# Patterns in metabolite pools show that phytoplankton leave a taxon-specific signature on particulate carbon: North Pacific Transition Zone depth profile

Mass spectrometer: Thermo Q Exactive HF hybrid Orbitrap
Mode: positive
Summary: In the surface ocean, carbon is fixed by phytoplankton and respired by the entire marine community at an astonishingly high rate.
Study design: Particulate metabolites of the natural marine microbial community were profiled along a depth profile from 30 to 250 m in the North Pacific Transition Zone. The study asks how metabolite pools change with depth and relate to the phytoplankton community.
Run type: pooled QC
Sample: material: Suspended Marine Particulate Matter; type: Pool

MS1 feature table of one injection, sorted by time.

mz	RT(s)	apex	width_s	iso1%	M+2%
297.003	974	3.2e4	73	-	-
492.876	975	2.7e4	75	-	-
257.933	977	1.5e5	82	-	-
606.808	977	3.2e4	70	-	-
280.264	979	8.0e4	301	-	-
182.009	979	6.0e4	87	-	-
277.199	979	4.3e4	107	-	-
240.906	979	3.4e4	87	-	-
183.102	979	2.8e4	127	-	-
412.892	980	9.4e4	67	-	-
491.815	980	4.3e4	57	-	-
451.994	980	3.3e4	71	-	-
127.070	980	3.0e4	311	-	-
144.934	980	2.8e4	74	-	-
171.102	980	2.5e4	43	-	-
96.064	983	7.3e4	376	-	-
447.039	983	2.8e4	83	-	-
371.865	984	4.3e4	66	-	-
165.009	985	4.1e4	143	-	-
269.035	987	6.4e4	280	-	-
377.882	987	4.8e4	49	-	-
417.847	988	9.1e4	66	-	-
243.207	988	2.7e4	137	-	-
301.959	989	9.4e4	77	-	-
168.596	989	8.8e4	20	-	-
169.097	990	4.6e4	22	-	-
421.908	990	4.1e4	69	-	-
166.015	991	3.5e4	89	-	-
213.094	992	5.3e4	11	-	-
63.058	992	3.2e4	281	-	-
502.787	992	2.7e4	48	-	-
537.796	992	2.7e4	42	-	-
285.964	995	3.9e4	80	-	-
513.047	996	2.6e4	63	-	-
382.837	997	1.0e5	61	-	-
152.071	997	2.5e4	111	-	-
338.924	998	1.5e5	76	-	-
404.819	999	3.6e4	58	-	-
582.953	999	2.5e4	51	-	-
84.043	1002	4.1e4	75	-	-
